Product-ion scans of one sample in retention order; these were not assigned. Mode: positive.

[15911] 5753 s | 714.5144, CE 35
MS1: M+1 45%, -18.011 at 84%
293.163	54
351.258	37
417.295	38
471.714	33
485.428	77
507.292	36
543.537	97
544.711	58
547.667	50
562.497	34
572.749	58
597.656	63
601.619	84
629.605	33
630.541	65
643.097	49
644.450	52
662.641	72
680.108	51
697.230	100
697.912	64
698.953	57

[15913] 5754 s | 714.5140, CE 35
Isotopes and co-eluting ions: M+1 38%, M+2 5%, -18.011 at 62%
319.213	31
461.486	28
519.579	20
521.715	25
527.787	18
543.413	81
546.587	20
561.404	100
573.360	23
579.505	31
628.185	24
629.309	17
643.384	57
646.674	42
655.948	20
660.231	34
661.343	69
669.791	20
679.117	46
695.707	85
696.514	20
697.566	29

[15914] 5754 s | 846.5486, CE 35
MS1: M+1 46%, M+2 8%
434.457	3
487.532	4
522.417	3
525.456	7
551.346	4
565.520	4
568.069	6
606.335	3
638.706	4
646.522	87
669.726	11
688.423	15
705.449	8
710.673	3
712.396	7
714.496	17
728.536	27
746.540	100
764.747	6
809.712	3
827.535	23
828.523	71

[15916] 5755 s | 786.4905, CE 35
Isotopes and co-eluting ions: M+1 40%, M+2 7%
473.658	2
481.203	2
545.371	3
609.185	3
627.402	28
628.569	8
639.369	2
645.443	17
646.436	5
652.626	3
654.710	2
656.494	4
668.513	100
669.541	2
670.402	6
678.389	2
684.217	3
725.284	3
739.084	2
750.420	25
767.593	8
768.502	60

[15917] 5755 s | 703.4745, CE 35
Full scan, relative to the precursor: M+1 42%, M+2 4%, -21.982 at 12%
313.289	6
317.320	65
351.276	26
352.251	14
353.271	91
354.210	10
373.422	71
397.206	6
407.306	17
409.350	100
415.398	9
481.529	6
532.175	7
543.558	7
545.186	6
553.438	7
601.965	10
603.502	15
604.507	8
674.383	6
685.310	63
686.310	17

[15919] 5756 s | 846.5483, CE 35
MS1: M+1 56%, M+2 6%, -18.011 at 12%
482.315	6
524.207	10
534.812	15
542.892	3
550.739	2
564.191	7
566.381	2
606.649	25
646.402	100
688.212	11
706.569	13
710.390	3
712.675	3
714.569	13
728.596	44
746.574	44
809.737	8
810.599	11
827.249	8
828.539	56
829.200	10

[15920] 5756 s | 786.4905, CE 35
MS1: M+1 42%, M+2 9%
322.398	4
341.855	4
367.385	5
392.436	1
418.487	2
522.438	2
545.228	16
619.131	2
626.221	3
627.438	15
628.480	6
630.278	6
645.458	23
667.950	8
668.552	100
670.663	1
686.166	2
724.913	4
750.640	24
751.437	2
768.310	49
769.260	3

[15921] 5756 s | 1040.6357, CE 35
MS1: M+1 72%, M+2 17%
329.051	28
401.117	3
441.171	5
443.373	6
477.168	10
484.862	10
485.488	3
507.419	4
562.855	4
565.509	4
593.421	3
611.380	3
637.524	4
643.363	3
709.589	6
722.994	4
729.453	6
815.478	10
891.467	5
919.210	13
935.575	6
1023.283	100

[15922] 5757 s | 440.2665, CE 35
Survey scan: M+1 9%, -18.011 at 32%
132.948	14
159.122	16
245.131	14
259.136	10
261.259	21
281.330	18
325.290	13
339.414	23
351.697	17
353.161	23
355.230	12
365.884	32
380.066	12
382.456	22
387.173	45
399.229	13
405.332	14
408.691	21
409.477	14
421.747	47
422.400	100
430.770	17

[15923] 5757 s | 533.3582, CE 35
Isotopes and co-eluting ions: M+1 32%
165.933	13
231.056	8
232.165	16
262.913	4
277.042	34
278.006	3
294.992	22
305.057	3
356.944	7
368.015	4
403.220	17
469.214	10
483.815	3
487.266	40
515.410	100
516.575	10

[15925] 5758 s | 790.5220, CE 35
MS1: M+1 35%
425.070	2
455.554	2
491.334	5
547.465	2
599.392	4
601.312	2
613.537	19
614.494	17
630.593	2
631.436	12
632.264	35
649.352	4
654.515	40
672.265	21
710.354	3
715.040	2
736.409	8
753.697	3
754.419	71
771.850	9
772.537	100
773.548	7

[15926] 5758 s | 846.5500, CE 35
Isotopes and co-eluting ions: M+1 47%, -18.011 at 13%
352.148	6
353.014	14
366.980	4
420.127	18
534.880	10
547.162	11
552.555	28
561.632	6
568.267	13
606.285	8
646.385	67
674.660	6
688.421	9
714.316	13
721.559	7
728.509	63
746.518	47
773.437	7
786.990	7
810.560	27
827.507	9
828.475	100

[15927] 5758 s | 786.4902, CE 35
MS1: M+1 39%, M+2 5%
456.399	2
529.651	1
533.372	1
545.457	6
609.658	4
627.388	8
628.486	4
631.934	1
642.565	1
643.515	2
645.471	13
646.590	2
654.412	2
668.409	100
670.657	4
686.244	2
710.461	2
718.919	2
723.388	4
725.282	9
750.483	29
768.472	91

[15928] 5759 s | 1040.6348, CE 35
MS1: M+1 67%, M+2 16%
327.336	5
329.385	5
355.294	5
413.336	6
415.067	13
417.436	5
446.469	7
461.251	11
477.242	16
567.706	8
573.412	8
611.274	4
652.996	9
680.227	5
771.211	15
828.995	3
848.447	4
919.543	63
997.048	6
1022.256	16
1023.245	100

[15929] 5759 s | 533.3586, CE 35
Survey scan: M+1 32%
166.020	18
186.182	3
230.962	6
232.046	6
249.207	5
277.231	66
277.920	3
295.137	18
333.274	4
356.441	5
368.365	6
391.240	3
433.140	4
465.553	6
469.186	6
487.279	34
488.693	2
491.793	4
497.198	19
514.382	7
515.291	100
525.015	6

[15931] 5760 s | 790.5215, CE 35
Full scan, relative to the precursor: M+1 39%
425.410	2
465.240	4
474.485	2
491.531	8
531.413	7
540.774	2
591.339	2
595.524	2
597.396	3
599.340	2
605.469	2
613.449	6
614.407	15
631.335	15
632.518	24
649.486	2
654.438	26
672.428	14
736.519	7
754.441	68
772.422	100
773.407	3

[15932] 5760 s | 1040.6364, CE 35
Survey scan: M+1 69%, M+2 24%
329.190	15
477.127	11
479.263	5
485.278	6
489.456	5
565.287	7
593.088	4
614.397	3
633.592	4
714.839	5
741.091	5
746.275	7
759.495	4
829.517	3
848.675	3
884.849	6
901.538	4
916.848	3
919.339	30
935.236	4
979.559	15
1023.359	100

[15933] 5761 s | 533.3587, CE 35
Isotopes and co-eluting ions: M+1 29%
166.137	5
186.057	3
231.079	3
232.137	4
239.246	3
249.089	3
277.198	61
285.226	1
295.245	13
311.065	2
337.191	4
367.974	11
449.543	1
453.475	1
455.073	3
468.936	4
484.285	3
487.245	23
488.810	3
489.445	2
497.314	6
515.278	100

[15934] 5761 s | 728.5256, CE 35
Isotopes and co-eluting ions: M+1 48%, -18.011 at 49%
267.270	36
269.184	57
293.343	62
367.371	53
385.392	29
391.189	22
420.331	27
423.338	40
479.209	24
542.867	31
543.546	100
561.471	82
575.497	46
599.611	37
629.137	28
675.466	25
678.595	35
684.470	31
692.620	53
693.420	93
701.571	30
710.216	23

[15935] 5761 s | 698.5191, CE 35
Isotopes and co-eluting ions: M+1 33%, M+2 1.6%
266.736	18
366.673	41
496.493	34
595.246	84
601.046	100
656.097	23
664.247	51
685.517	70

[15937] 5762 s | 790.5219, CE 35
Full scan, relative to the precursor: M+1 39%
491.349	7
505.660	1
531.540	5
613.597	11
614.521	12
630.862	1
631.784	22
632.463	22
654.511	27
656.862	2
671.964	6
672.601	8
711.107	1
736.474	12
744.211	1
754.320	74
772.342	100
773.162	6

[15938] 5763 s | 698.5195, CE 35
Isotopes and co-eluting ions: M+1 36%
236.209	9
253.247	20
284.137	7
318.032	19
363.212	10
379.130	6
389.281	39
390.263	12
461.405	16
531.459	13
545.418	9
567.468	13
569.062	6
587.530	58
601.123	55
602.423	33
610.593	16
615.775	28
650.273	9
663.271	13
681.354	100
683.903	19

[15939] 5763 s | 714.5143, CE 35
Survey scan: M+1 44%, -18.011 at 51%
347.025	12
501.452	19
506.683	15
510.787	14
543.591	28
561.576	20
562.397	56
563.780	23
575.739	13
579.306	15
580.582	14
601.477	19
602.437	12
612.203	13
644.421	25
647.562	19
648.325	17
662.486	25
679.529	36
680.174	41
687.626	14
697.396	100

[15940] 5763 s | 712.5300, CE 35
504.657	8
505.448	64
523.164	14
543.227	8
544.996	15
545.647	100
563.252	9
564.632	10
565.324	12
567.434	11
623.913	9
627.525	73
634.567	9
645.216	58
645.875	8
653.966	9
659.448	10
663.515	8
676.451	13
694.017	17
694.839	37
695.591	11

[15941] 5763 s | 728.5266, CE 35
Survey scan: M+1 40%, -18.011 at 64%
293.255	28
351.278	20
401.357	40
423.228	19
453.551	36
479.457	35
521.564	31
531.223	21
541.274	20
561.379	90
575.469	37
579.440	54
593.181	18
625.469	27
643.551	43
657.120	31
661.548	55
674.799	20
682.039	23
693.250	100
710.458	47
711.419	32

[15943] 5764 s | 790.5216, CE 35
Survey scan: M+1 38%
421.348	3
491.416	2
492.467	2
532.483	6
541.410	3
613.553	6
614.541	15
615.516	11
632.361	29
633.415	31
654.426	14
655.499	45
672.406	13
673.366	23
714.442	3
737.337	7
746.736	3
754.249	13
755.352	81
772.598	46
773.511	100
774.363	3

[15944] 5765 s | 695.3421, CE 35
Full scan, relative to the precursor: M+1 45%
215.208	3
228.912	2
243.104	1
253.200	2
271.156	82
313.201	4
365.136	1
399.026	1
401.188	2
533.339	6
607.332	11
608.391	5
612.789	1
623.466	2
641.541	4
649.432	2
658.726	2
663.346	100
664.441	36
676.576	1
677.354	6
678.127	1

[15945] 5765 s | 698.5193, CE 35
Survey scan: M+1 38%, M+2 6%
345.122	12
351.281	9
389.312	13
403.896	12
416.484	12
430.284	10
453.501	13
459.505	13
526.839	10
557.751	14
587.517	11
588.682	14
589.535	10
595.212	17
601.476	64
602.466	21
614.689	8
627.553	22
645.354	12
646.245	18
681.525	100
682.358	42

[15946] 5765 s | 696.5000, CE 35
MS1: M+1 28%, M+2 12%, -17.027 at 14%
236.246	8
271.182	100
272.177	52
275.328	6
368.317	6
419.459	12
524.572	17
534.530	11
543.496	7
556.384	6
561.705	8
580.458	6
585.548	11
638.748	6
639.497	11
642.596	10
660.530	13
664.286	37
665.367	64
677.100	10
678.282	39
679.873	6

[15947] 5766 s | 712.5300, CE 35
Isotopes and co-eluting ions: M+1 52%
349.326	6
367.398	7
423.004	6
453.027	9
471.651	7
505.192	80
505.896	8
523.275	11
531.177	6
544.989	20
545.609	100
570.648	7
610.741	5
624.087	5
626.605	15
627.527	62
645.471	48
659.410	13
669.347	6
693.952	14
694.769	8
695.550	15

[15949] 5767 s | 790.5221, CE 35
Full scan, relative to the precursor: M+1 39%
424.990	3
491.181	4
492.484	4
532.382	8
605.738	3
614.467	19
615.477	9
632.279	36
633.302	16
649.524	3
650.542	3
654.559	13
655.484	25
672.668	13
673.370	12
729.514	2
736.439	4
737.465	8
754.356	13
755.361	61
772.275	24
773.386	100

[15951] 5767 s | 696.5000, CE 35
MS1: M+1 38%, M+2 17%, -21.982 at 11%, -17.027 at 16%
271.173	91
272.173	46
369.077	9
371.264	13
372.303	14
379.390	6
391.323	10
425.050	7
430.515	7
540.973	9
555.554	5
597.357	9
607.535	12
635.715	16
647.637	6
650.580	6
653.550	9
654.356	6
663.693	15
665.315	100
678.630	41
679.593	7

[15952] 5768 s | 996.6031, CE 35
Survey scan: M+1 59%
308.912	5
327.287	5
329.272	6
349.949	4
371.318	4
373.259	8
441.352	4
459.406	8
477.213	23
521.028	7
549.398	5
573.254	6
653.191	8
700.516	5
743.285	6
770.919	4
787.343	5
831.399	5
872.873	5
875.327	32
959.850	8
979.330	100

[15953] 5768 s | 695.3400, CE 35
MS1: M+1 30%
215.246	4
271.129	42
313.725	3
335.375	2
341.682	2
353.295	3
379.147	2
389.392	1
408.407	2
500.310	3
533.572	4
607.199	3
608.305	3
613.159	3
641.489	5
659.524	4
663.344	100
664.314	30
664.934	2
676.433	8
677.281	6
678.650	3

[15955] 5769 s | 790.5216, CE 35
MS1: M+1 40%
491.823	6
492.656	7
613.515	3
614.487	22
615.501	10
631.180	3
632.352	42
633.411	27
649.465	4
650.817	3
654.391	15
655.500	55
672.505	20
673.377	26
728.751	3
737.504	16
745.543	6
754.404	33
755.360	86
759.153	3
772.539	52
773.390	100

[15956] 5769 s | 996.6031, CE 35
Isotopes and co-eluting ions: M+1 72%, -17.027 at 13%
329.186	17
353.159	13
356.993	3
371.238	4
373.316	5
445.253	4
477.184	19
505.173	4
521.178	11
547.274	4
610.606	3
653.284	11
680.640	4
725.417	3
741.313	8
770.909	9
787.195	4
802.898	4
830.981	3
875.318	33
935.421	10
979.377	100

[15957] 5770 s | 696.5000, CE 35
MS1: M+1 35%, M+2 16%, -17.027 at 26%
271.150	33
272.170	29
317.250	9
379.098	9
427.253	7
503.235	9
511.418	9
518.864	10
523.455	11
533.162	10
534.396	9
542.994	6
565.220	9
593.237	6
631.967	7
647.278	9
652.862	6
660.517	10
664.086	21
665.361	100
678.458	13
679.725	8

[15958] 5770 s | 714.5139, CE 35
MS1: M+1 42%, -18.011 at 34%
217.904	9
269.920	15
421.193	21
444.045	20
487.400	11
501.553	10
521.431	17
543.406	17
544.947	18
562.302	14
579.387	31
580.305	18
630.640	20
643.561	13
644.601	15
646.608	10
648.369	21
662.585	21
679.300	17
683.268	10
697.605	100
698.580	10

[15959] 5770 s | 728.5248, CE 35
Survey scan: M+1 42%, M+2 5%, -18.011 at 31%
241.272	18
277.283	18
293.320	15
365.296	15
367.355	42
381.150	18
423.462	29
437.291	16
461.342	16
505.353	17
525.483	15
527.511	15
543.499	76
561.402	100
579.542	39
593.363	43
643.799	15
661.179	25
675.590	23
693.072	19
710.497	29
711.287	28

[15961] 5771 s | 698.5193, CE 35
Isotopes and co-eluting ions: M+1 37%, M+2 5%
243.239	64
249.184	28
272.320	30
317.389	69
331.391	35
333.163	73
385.442	29
389.669	77
438.271	74
494.715	34
525.710	30
545.689	100
597.492	45
599.806	29
601.473	63
614.579	38
642.264	38
645.128	27
662.584	39
666.423	75
680.367	54
681.456	38

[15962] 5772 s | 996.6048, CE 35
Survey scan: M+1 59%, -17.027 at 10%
311.387	2
327.288	2
329.352	20
375.065	2
419.085	2
463.251	4
477.232	16
485.147	2
505.059	3
520.600	4
521.260	3
523.281	3
611.424	4
655.253	2
681.276	3
699.178	6
770.992	2
787.305	3
875.448	31
892.554	2
935.498	2
979.352	100

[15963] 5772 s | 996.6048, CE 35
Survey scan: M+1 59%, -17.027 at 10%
327.145	5
329.286	27
372.334	5
416.822	6
477.138	10
478.136	7
506.232	7
524.260	8
528.853	8
567.193	11
568.513	5
573.097	6
656.123	12
726.247	6
741.090	6
786.391	7
875.662	45
876.502	28
912.539	8
962.247	8
979.438	67
980.367	100

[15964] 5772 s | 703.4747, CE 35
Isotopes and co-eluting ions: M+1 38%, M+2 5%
315.371	4
317.216	39
318.171	11
335.185	7
351.309	6
353.313	76
354.328	13
373.370	36
374.371	23
407.262	7
409.401	100
410.333	5
545.334	9
597.808	6
603.575	6
613.431	6
633.875	4
636.424	5
659.862	5
685.592	20
686.418	34
687.323	7

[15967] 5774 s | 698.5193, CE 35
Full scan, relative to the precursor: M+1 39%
337.856	60
396.026	42
440.129	38
489.331	77
652.467	95
654.072	100

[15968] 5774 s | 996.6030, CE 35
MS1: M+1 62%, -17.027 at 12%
311.354	7
313.046	6
329.172	33
330.255	5
373.247	5
415.817	4
441.017	5
441.994	4
477.172	16
478.035	22
549.685	6
610.143	6
653.459	8
696.854	6
698.590	9
742.133	7
875.484	25
876.380	44
930.508	4
936.026	9
979.369	89
980.368	100

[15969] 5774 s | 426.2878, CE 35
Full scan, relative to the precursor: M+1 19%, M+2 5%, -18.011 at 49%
135.091	12
188.972	12
207.147	15
221.200	22
224.919	14
233.958	21
251.844	15
253.075	18
272.041	17
281.262	27
290.006	15
290.859	19
312.238	24
336.804	25
355.189	16
373.229	44
381.400	15
391.115	48
395.406	37
407.412	76
408.327	100
409.497	65

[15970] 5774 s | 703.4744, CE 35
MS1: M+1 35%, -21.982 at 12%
317.273	58
318.094	5
353.293	61
354.403	14
373.247	36
374.442	14
391.389	5
409.243	100
410.380	28
505.343	3
545.505	9
546.305	4
549.639	4
568.323	4
603.458	27
604.513	12
605.552	5
633.673	3
668.592	3
685.641	6
686.438	36
687.431	3

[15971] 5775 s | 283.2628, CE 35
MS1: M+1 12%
94.906	6
107.087	3
114.871	5
120.916	7
123.107	4
134.957	12
137.027	3
152.969	5
159.160	3
163.127	4
165.032	3
171.038	3
177.099	3
182.886	3
185.104	4
199.078	4
207.225	4
222.918	4
225.014	15
239.127	5
247.225	46
265.137	100

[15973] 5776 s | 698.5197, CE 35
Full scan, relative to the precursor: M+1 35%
317.247	35
335.009	30
349.219	47
369.380	26
389.159	31
411.489	33
443.352	23
506.462	30
508.759	23
537.804	20
545.506	21
557.602	43
563.392	26
598.918	31
601.584	100
612.522	35
645.947	90
648.000	22
663.300	64
667.540	24
680.536	49
681.661	46

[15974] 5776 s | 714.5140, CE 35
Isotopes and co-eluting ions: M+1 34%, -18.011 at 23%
449.212	32
459.134	14
497.359	13
506.471	42
524.306	15
529.431	31
533.712	35
543.459	38
545.162	15
561.578	100
578.717	20
579.680	40
628.361	17
643.289	33
646.170	30
647.407	22
654.843	23
661.601	44
666.584	14
679.520	27
696.880	54
698.495	39

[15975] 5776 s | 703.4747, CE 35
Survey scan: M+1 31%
266.994	4
317.311	53
351.392	6
353.343	57
373.332	47
407.356	6
409.375	100
471.213	4
545.587	16
577.209	4
587.310	4
597.643	4
602.562	5
603.575	25
604.516	13
632.426	4
641.503	4
653.424	6
664.784	4
684.951	19
685.556	31
686.412	10

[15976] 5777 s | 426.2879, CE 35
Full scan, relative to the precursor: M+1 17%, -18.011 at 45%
144.048	12
167.121	11
209.205	8
241.183	12
245.115	9
263.066	19
265.199	18
281.204	22
294.987	13
311.251	7
315.042	12
339.346	27
353.370	8
368.209	14
369.415	10
380.234	25
390.010	28
390.812	13
397.442	11
407.484	26
408.347	100
409.226	19

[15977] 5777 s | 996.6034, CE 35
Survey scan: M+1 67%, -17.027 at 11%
314.320	5
327.204	9
329.220	14
394.303	8
397.053	7
477.257	16
478.466	13
521.002	15
523.559	6
548.878	6
583.001	8
607.329	7
698.251	9
716.322	7
785.480	6
786.319	6
875.294	63
876.265	47
892.846	7
936.460	11
979.392	96
980.453	100

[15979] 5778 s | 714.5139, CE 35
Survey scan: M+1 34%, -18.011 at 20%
291.108	16
423.305	14
437.474	18
444.859	18
453.344	14
499.563	24
505.338	32
506.289	41
521.160	19
543.598	54
545.671	18
546.459	67
561.495	100
579.418	93
580.065	13
628.269	21
629.210	20
645.622	25
646.441	48
661.487	43
679.336	34
695.297	15

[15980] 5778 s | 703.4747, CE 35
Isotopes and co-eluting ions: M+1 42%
257.005	3
265.149	4
315.319	3
317.354	43
334.856	3
353.363	69
354.177	3
373.234	41
407.471	5
409.365	100
545.559	17
546.346	4
562.489	3
563.275	4
581.527	3
589.512	4
603.469	48
604.525	13
667.564	4
684.743	4
685.416	43
686.506	9

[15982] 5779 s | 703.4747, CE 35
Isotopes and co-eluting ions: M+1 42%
317.306	38
318.388	13
335.356	5
351.249	13
353.243	67
354.223	9
373.303	72
374.278	6
390.907	2
409.401	100
410.396	20
463.094	3
545.514	13
546.524	9
585.317	3
592.629	3
603.520	34
604.664	12
637.532	3
685.463	11
686.499	27
687.387	8

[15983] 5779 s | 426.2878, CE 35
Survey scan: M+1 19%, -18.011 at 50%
124.983	5
149.155	4
221.031	8
223.090	11
243.109	5
257.322	4
263.287	6
283.195	11
287.211	4
298.873	5
301.797	8
314.873	7
332.299	8
338.940	11
356.751	11
365.148	5
377.205	26
380.167	7
381.330	5
391.206	9
408.284	100
409.316	34

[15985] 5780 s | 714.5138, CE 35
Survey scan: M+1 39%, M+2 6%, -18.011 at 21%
269.193	19
367.295	22
423.406	22
461.371	24
479.546	25
505.447	14
506.570	33
543.466	88
546.563	100
547.496	27
561.493	100
578.610	12
579.484	46
628.355	36
629.501	18
643.520	30
646.620	49
654.571	12
661.031	22
661.684	27
664.423	15
679.504	38

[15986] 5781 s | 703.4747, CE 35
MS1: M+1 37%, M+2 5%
307.186	4
317.279	76
335.383	8
351.372	6
353.335	100
354.142	6
373.276	76
409.427	94
429.158	6
486.293	6
503.356	5
545.551	40
546.392	7
559.621	5
589.385	6
593.468	7
602.995	13
603.643	39
604.500	16
659.574	5
685.309	93
686.447	33

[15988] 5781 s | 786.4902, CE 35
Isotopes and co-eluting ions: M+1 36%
295.227	2
364.426	2
473.528	2
490.206	3
505.571	3
529.274	1
533.274	2
545.371	3
559.247	1
609.889	2
615.706	2
626.420	1
627.550	16
628.494	3
645.495	12
646.600	2
652.170	2
668.491	100
725.164	3
750.430	15
767.912	6
768.587	41

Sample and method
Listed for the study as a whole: food metagenome, blank sample
Mass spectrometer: LTQ-FT (Thermo Fisher Scientific)
This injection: organism: food metagenome; food: Tofu
Dataset: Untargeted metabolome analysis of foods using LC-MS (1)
